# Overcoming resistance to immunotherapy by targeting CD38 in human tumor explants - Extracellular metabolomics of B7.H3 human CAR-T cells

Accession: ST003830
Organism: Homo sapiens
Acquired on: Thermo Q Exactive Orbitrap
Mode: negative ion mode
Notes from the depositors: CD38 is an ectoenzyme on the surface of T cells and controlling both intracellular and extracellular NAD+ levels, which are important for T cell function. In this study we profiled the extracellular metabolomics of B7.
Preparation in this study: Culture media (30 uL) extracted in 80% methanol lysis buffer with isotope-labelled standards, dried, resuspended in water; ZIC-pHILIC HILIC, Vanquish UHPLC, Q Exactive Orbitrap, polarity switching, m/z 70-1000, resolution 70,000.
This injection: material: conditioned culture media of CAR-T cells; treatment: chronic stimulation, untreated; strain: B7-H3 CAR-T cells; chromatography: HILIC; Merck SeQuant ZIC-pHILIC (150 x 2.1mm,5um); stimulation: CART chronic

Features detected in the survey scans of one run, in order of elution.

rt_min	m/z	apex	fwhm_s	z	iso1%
9.99	267.072	3.9e5	12	-	-
9.99	373.971	3.0e5	30	-	-
9.99	326.048	2.6e5	10	-	-
10.01	160.061	1.4e6	12	-	-
10.01	132.034	8.5e5	12	-	-
10.01	132.041	7.6e5	9	-	-
10.01	132.024	7.3e5	7	-	-
10.01	270.988	5.5e5	13	-	-
10.01	300.048	3.6e5	12	-	-
10.01	409.079	2.7e5	16	-	-
10.03	330.066	5.3e5	8	1	33
10.03	442.069	5.2e5	7	-	-
10.03	309.031	4.8e5	9	-	-
10.03	133.027	4.8e5	10	-	-
10.03	169.986	4.6e5	10	-	-
10.03	201.051	3.8e5	9	-	-
10.03	335.061	3.5e5	17	-	-
10.03	459.007	2.4e5	22	-	-
10.05	114.019	2.1e6	12	1	5
10.05	175.047	1.6e6	9	-	-
10.05	433.079	6.8e5	24	1	23
10.05	346.039	5.2e5	12	-	-
10.05	303.023	5.1e5	9	-	-
10.05	292.059	5.0e5	7	-	-
10.05	202.035	4.4e5	14	-	-
10.05	276.035	3.9e5	9	-	-
10.05	474.146	3.5e5	14	-	-
10.05	236.003	3.3e5	10	-	-
10.05	89.035	3.2e5	10	-	-
10.05	368.021	3.1e5	8	-	-
10.05	381.030	3.0e5	32	-	-
10.05	214.035	2.9e5	9	-	-
10.05	331.013	2.8e5	8	-	-
10.05	427.090	2.5e5	17	-	-
10.07	278.051	4.1e5	13	-	-
10.07	117.036	2.7e5	23	-	-
10.09	132.026	9.0e5	7	-	-
10.09	224.023	4.6e5	10	-	-
10.09	132.023	3.7e5	12	-	-
10.09	474.095	2.4e5	8	-	-
10.11	160.025	2.5e6	36	-	-
10.11	130.087	2.1e6	114	-	-
10.11	379.068	2.0e6	5	-	-
10.11	171.006	1.9e6	10	1	17
10.11	395.063	1.3e6	15	1	13
10.11	346.007	1.1e6	15	1	14
10.11	351.074	7.8e5	15	-	-
10.11	229.011	6.8e5	10	-	-
10.11	455.085	6.5e5	8	-	-
10.11	336.074	6.5e5	10	1	20
10.11	338.090	6.1e5	6	-	-
10.11	352.105	5.5e5	13	-	-
10.11	102.019	5.2e5	30	-	-
10.11	212.020	4.7e5	12	-	-
10.11	374.053	4.2e5	30	-	-
10.11	377.053	3.9e5	25	-	-
10.11	477.068	3.8e5	21	-	-
10.11	333.074	3.5e5	9	-	-
10.11	236.077	2.7e5	18	-	-
10.11	217.082	2.7e5	7	-	-
10.11	283.066	2.7e5	21	-	-
10.11	350.053	2.3e5	13	-	-
10.13	319.075	2.2e6	10	1	17
10.13	363.073	2.2e6	16	-	-
10.13	122.024	1.5e6	6	-	-
10.13	199.024	3.9e5	21	-	-
10.13	291.035	2.9e5	38	-	-
10.13	352.069	2.4e5	9	-	-
10.15	306.063	5.1e5	10	1	21
10.15	267.033	5.0e5	18	-	-
10.15	190.052	4.1e5	17	-	-
10.15	251.051	3.0e5	14	-	-
10.15	394.067	2.8e5	21	-	-
10.15	450.105	2.7e5	9	1	38
10.15	100.988	2.5e5	54	-	-
10.17	341.057	2.5e5	9	-	-
10.19	166.014	2.5e6	9	1	8
10.19	172.957	2.3e6	66	-	-
10.19	127.999	1.5e6	38	-	-
10.19	232.924	7.2e5	7	-	-
10.19	154.947	6.6e5	63	-	-
10.21	256.046	9.3e5	12	1	13
10.21	308.098	9.0e5	13	1	17
10.21	285.095	3.6e5	10	-	-
10.21	345.011	2.9e5	16	-	-
10.21	338.021	2.6e5	10	-	-
10.23	268.029	2.2e6	17	-	-
10.23	111.008	2.1e6	8	-	-
10.23	351.102	2.1e6	12	-	-
10.23	329.120	3.5e5	12	-	-
10.23	243.014	3.4e5	14	-	-
10.23	506.172	2.9e5	13	-	-
10.23	373.084	2.9e5	12	-	-
10.24	218.030	2.6e6	44	-	-
10.24	262.056	2.6e5	16	-	-
10.26	186.038	2.0e6	16	-	-
10.26	322.044	1.3e6	15	1	11
10.26	208.028	8.0e5	18	-	-
10.26	371.046	4.3e5	16	-	-
10.26	533.135	2.7e5	20	-	-
